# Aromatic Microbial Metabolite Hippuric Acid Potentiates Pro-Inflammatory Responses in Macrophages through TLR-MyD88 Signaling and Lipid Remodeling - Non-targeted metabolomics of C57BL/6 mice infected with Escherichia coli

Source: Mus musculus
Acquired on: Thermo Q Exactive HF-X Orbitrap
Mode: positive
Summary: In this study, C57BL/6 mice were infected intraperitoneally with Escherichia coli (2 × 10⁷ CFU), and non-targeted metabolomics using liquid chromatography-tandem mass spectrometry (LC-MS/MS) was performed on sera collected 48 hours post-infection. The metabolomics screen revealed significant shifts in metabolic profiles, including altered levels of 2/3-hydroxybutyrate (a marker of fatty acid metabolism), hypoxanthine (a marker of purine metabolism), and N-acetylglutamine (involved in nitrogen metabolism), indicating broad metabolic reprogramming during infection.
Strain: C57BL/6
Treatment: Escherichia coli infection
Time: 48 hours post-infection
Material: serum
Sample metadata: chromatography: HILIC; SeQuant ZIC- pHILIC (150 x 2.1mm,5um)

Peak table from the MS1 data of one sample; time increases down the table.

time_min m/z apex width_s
18.83 122.081 6.2e6 8
18.83 235.967 1.8e6 125
18.85 114.092 5.6e6 9
18.85 135.102 2.9e6 15
18.85 129.091 4.0e5 173
18.85 213.093 3.2e5 128
18.87 212.091 5.8e5 5
18.89 212.103 5.0e5 11
18.93 61.040 1.8e6 17
18.93 212.090 7.0e5 22
18.95 119.040 7.4e5 75
18.95 60.056 5.1e5 41
18.96 118.087 5.4e6 15
18.96 171.113 5.1e6 17
18.96 143.040 5.1e5 141
19.04 156.991 6.2e5 158
19.06 122.081 6.8e6 25
19.08 156.077 1.4e6 30
19.08 365.208 3.3e5 17
19.10 220.936 1.1e6 29
19.10 399.251 3.4e5 17
19.12 279.160 6.0e6 7
19.12 59.061 1.5e6 39
19.12 277.200 1.1e6 15
19.12 161.097 8.2e5 18
19.12 294.243 7.7e5 15
19.14 127.112 3.8e5 58
19.16 173.118 2.9e5 29
19.19 242.918 4.7e5 23
19.23 276.931 5.4e5 28
19.25 279.160 6.6e6 11
19.25 109.102 3.5e6 22
19.25 228.196 2.6e6 17
19.25 278.248 1.3e6 15
19.25 194.118 1.2e6 176
19.25 173.137 9.3e5 22
19.25 95.086 7.6e5 23
19.25 234.186 7.4e5 15
19.25 209.191 6.1e5 18
19.25 119.086 5.6e5 30
19.25 220.134 5.5e5 15
19.25 212.165 4.9e5 15
19.25 296.259 4.8e5 16
19.25 222.149 4.7e5 15
19.25 298.275 4.2e5 15
19.25 200.165 4.0e5 16
19.25 191.180 4.0e5 24
19.25 267.172 3.8e5 16
19.25 224.201 3.6e5 9
19.25 254.248 2.9e5 16
19.25 198.186 2.9e5 21
19.25 81.070 2.8e5 33
19.27 280.264 6.7e6 16
19.27 419.316 3.5e6 15
19.27 282.280 3.5e6 11
19.27 155.107 1.3e6 23
19.27 168.139 9.6e5 15
19.27 263.237 8.3e5 16
19.27 107.049 6.7e5 31
19.27 200.201 6.4e5 16
19.27 383.141 4.7e5 9
19.27 278.212 4.5e5 15
19.27 166.087 4.5e5 16
19.27 327.079 4.3e5 16
19.27 270.280 3.9e5 15
19.27 205.086 3.7e5 23
19.27 297.291 3.3e5 15
19.27 310.311 3.3e5 14
19.27 98.060 3.0e5 17
19.29 337.260 1.0e6 18
19.29 284.295 3.6e5 13
19.29 663.455 3.1e5 8
19.29 211.170 3.1e5 18
19.29 156.139 3.0e5 21
19.31 85.051 4.0e5 79
19.31 355.369 3.6e5 10
19.31 172.170 2.9e5 17
19.31 219.175 2.9e5 60
19.31 210.186 2.9e5 15
19.33 256.264 1.5e6 13
19.33 228.233 1.1e6 17
19.35 239.140 4.0e6 21
19.35 128.954 9.1e5 36
19.37 88.076 6.0e6 29
19.37 122.097 7.1e5 20
19.37 236.074 3.6e5 18
19.37 219.048 3.5e5 14
19.37 532.440 3.3e5 28
19.39 114.092 6.9e6 31
19.39 61.040 1.8e6 43
19.39 64.016 7.5e5 118
19.41 144.983 2.3e6 23
19.48 239.140 3.8e6 5
19.48 200.107 3.2e5 16
19.52 194.085 4.3e6 14
19.58 147.056 5.3e5 26
19.60 239.140 4.4e6 9
19.60 217.108 3.0e6 91
19.62 135.102 4.5e6 43
19.62 263.082 7.9e5 16
19.64 144.983 2.8e6 14
19.64 152.129 1.7e6 139
19.71 88.076 5.3e6 8
19.71 194.085 3.7e6 10
19.73 135.102 4.7e6 9
19.73 171.113 3.6e6 30
19.73 61.040 1.6e6 24
19.73 202.181 1.4e6 48
19.75 114.092 6.5e6 7
19.77 239.140 4.6e6 24
19.77 172.134 3.2e6 7
19.77 279.160 2.6e6 24
19.79 88.076 5.2e6 16
19.87 194.085 3.3e6 10
19.88 88.076 5.1e6 3
19.92 135.102 5.0e6 24
19.92 144.983 3.0e6 22
19.92 146.981 1.3e6 111
20.00 168.124 2.1e6 28
20.04 194.085 2.9e6 8
20.06 151.097 3.9e6 28
20.10 104.071 6.7e6 20
20.12 217.108 3.0e6 30
20.13 144.983 2.8e6 20
20.15 172.134 2.5e6 16
20.19 326.379 1.3e6 22
20.21 114.092 6.8e6 12
20.21 217.108 3.4e6 9
20.23 151.097 4.4e6 9
20.27 171.113 2.8e6 9
20.29 239.139 5.1e6 15
20.35 135.102 5.4e6 13
20.35 195.123 3.9e6 36
20.37 217.108 3.4e6 21
20.37 279.160 2.8e6 30
20.37 173.081 1.0e6 390
20.38 114.092 7.0e6 15
20.38 239.140 5.4e6 9
20.38 171.113 2.6e6 9
20.42 135.102 5.4e6 9
20.44 104.071 5.6e6 9
20.48 151.097 6.5e6 21
20.48 168.123 4.1e6 32
20.50 239.140 5.3e6 5
20.50 171.113 2.7e6 12
20.50 194.085 2.1e6 10
20.54 332.332 3.9e5 35
20.64 239.140 5.7e6 7
20.64 195.123 4.0e6 7
20.65 172.134 2.3e6 9
20.67 279.160 2.6e6 8
20.71 88.076 4.0e6 5
20.75 168.124 3.3e6 5
20.77 279.160 2.5e6 14
20.79 172.134 2.3e6 8
20.79 144.983 2.1e6 252
20.83 151.097 5.8e6 7
20.83 171.113 2.8e6 12
20.85 217.108 2.8e6 45
20.87 135.102 5.9e6 24
20.94 104.071 5.5e6 36
20.94 154.991 3.1e5 9
20.96 151.097 5.8e6 7
20.96 279.160 2.7e6 90
21.00 239.140 7.0e6 7
21.00 168.124 3.8e6 15
21.00 194.085 1.9e6 10
21.06 114.092 6.8e6 8
21.06 151.097 6.4e6 8
21.06 168.124 4.0e6 8
21.06 171.113 2.9e6 14
21.12 135.102 6.4e6 15
21.14 114.092 6.9e6 8
21.14 171.113 3.0e6 5
21.17 195.123 4.9e6 10
21.23 135.102 6.3e6 17
21.29 104.071 5.7e6 13
21.29 168.123 4.3e6 9
21.33 195.123 5.2e6 13
21.37 168.123 4.3e6 6
21.37 172.134 2.3e6 104
21.37 141.114 2.2e6 28
21.37 194.085 1.9e6 20
21.39 114.092 6.9e6 9
21.39 171.113 3.5e6 15
21.42 151.097 6.9e6 17
21.54 88.076 5.1e6 32
21.54 168.123 4.4e6 9
21.54 141.114 2.9e6 10
21.56 194.085 2.0e6 12
21.60 151.097 7.0e6 61
21.62 135.102 6.8e6 24
21.62 104.071 6.2e6 5
21.62 168.123 4.6e6 5
21.65 88.076 6.4e6 7
21.71 217.108 2.8e6 47
21.77 168.124 4.6e6 16
21.77 141.114 3.6e6 22
21.87 114.092 6.8e6 7
21.90 194.085 2.3e6 18
22.00 104.071 6.6e6 8
22.04 141.114 3.6e6 8
22.17 194.085 2.8e6 5
22.31 135.102 6.7e6 37
22.38 171.113 5.1e6 63
22.38 141.114 4.1e6 22
22.38 130.159 3.5e6 104
22.40 168.123 4.8e6 22
22.46 217.108 2.9e6 37
22.48 168.123 4.7e6 8
22.48 130.159 3.6e6 8
22.50 141.114 4.2e6 8
22.54 114.092 6.7e6 6
22.54 194.085 3.0e6 15
22.54 61.040 1.6e6 150
22.59 114.092 6.9e6 13
22.59 88.076 4.8e6 45
22.65 194.085 3.0e6 6
22.67 171.113 5.5e6 21
22.69 168.123 4.7e6 12
22.82 141.114 4.5e6 21
22.84 114.092 6.8e6 11
22.90 194.085 3.5e6 11
22.94 135.102 6.9e6 32
23.05 61.040 2.0e6 36
23.07 168.123 5.1e6 22
23.09 194.085 3.6e6 6
23.15 217.108 2.6e6 24
23.17 194.085 3.7e6 6
23.21 135.102 6.9e6 15
23.21 114.092 6.8e6 12
23.23 141.114 4.5e6 32
23.26 217.108 2.5e6 31
23.28 135.102 6.8e6 8
23.28 61.040 2.0e6 11
23.30 194.085 3.8e6 7
23.38 152.129 2.7e6 248
23.40 168.123 5.1e6 13
23.40 88.076 3.6e6 9
23.42 135.102 6.9e6 16
23.42 114.092 6.9e6 24
23.42 194.085 3.9e6 11
23.48 130.159 4.6e6 59
23.57 141.114 4.5e6 6
23.63 135.102 6.2e6 8
23.65 194.085 4.2e6 11
23.67 130.159 4.9e6 9
23.78 88.076 3.9e6 28
23.78 61.040 2.1e6 11
23.84 171.113 6.6e6 63
23.84 130.159 5.0e6 10
23.84 194.085 4.4e6 10
23.86 195.123 5.6e6 139
23.88 73.065 1.1e6 249
23.90 114.092 6.9e6 28
23.90 135.102 6.9e6 13
23.90 171.113 6.5e6 7
23.92 190.108 2.3e6 99
23.92 172.134 2.1e6 153
23.95 61.040 2.1e6 5
23.99 135.102 6.2e6 6
24.05 171.113 7.0e6 7
24.07 141.114 4.9e6 29
24.07 118.087 2.6e6 61
24.11 88.076 4.0e6 51
24.15 195.123 5.7e6 26
24.18 152.129 2.6e6 31
24.18 217.108 2.4e6 33
24.18 61.040 2.3e6 6
24.22 190.108 2.5e6 23
24.26 168.123 5.1e6 5
24.26 194.085 4.7e6 6
24.30 61.040 2.2e6 7
24.32 168.123 5.2e6 5
24.32 194.085 4.7e6 5
24.34 118.087 2.9e6 10
24.36 104.107 2.8e6 153
24.36 83.061 1.4e6 343
24.45 217.108 2.5e6 13
24.47 61.040 2.2e6 13
24.55 168.123 5.2e6 13
24.55 212.099 5.2e5 6
24.57 141.114 4.8e6 22
24.59 135.102 6.9e6 10
24.59 217.108 2.5e6 10
24.61 279.160 2.4e6 60
24.68 135.102 6.9e6 22
24.68 194.085 5.0e6 20
24.68 152.129 2.5e6 33
24.82 195.123 5.9e6 32
24.83 190.108 2.9e6 30
24.83 61.040 2.3e6 21
24.85 168.123 5.1e6 6
24.89 194.085 5.5e6 22
24.93 88.076 3.9e6 16
25.04 61.040 2.1e6 8
25.06 135.102 5.8e6 7
25.08 217.108 2.6e6 30
25.12 141.114 5.0e6 26
25.12 144.983 1.4e6 29
25.12 83.061 1.3e6 8
25.14 130.159 6.9e6 5
25.14 135.102 5.6e6 5
25.14 168.123 5.4e6 20
25.14 190.108 3.2e6 18
25.14 118.087 3.1e6 49
25.16 195.123 5.8e6 24
25.20 130.159 6.7e6 20
25.20 217.108 2.7e6 14
25.27 135.102 6.0e6 10
25.27 141.114 5.2e6 10
25.27 190.108 3.2e6 9
25.33 61.040 2.2e6 18
25.33 212.091 2.9e5 14
25.35 114.092 6.9e6 11
25.52 190.108 3.2e6 7
25.52 61.040 2.2e6 6
25.52 59.061 1.2e6 56
25.54 130.159 6.2e6 14
25.54 168.123 5.4e6 7
25.58 195.123 5.7e6 15
25.66 135.102 5.6e6 19
25.79 130.159 6.3e6 13
25.79 194.085 6.0e6 44
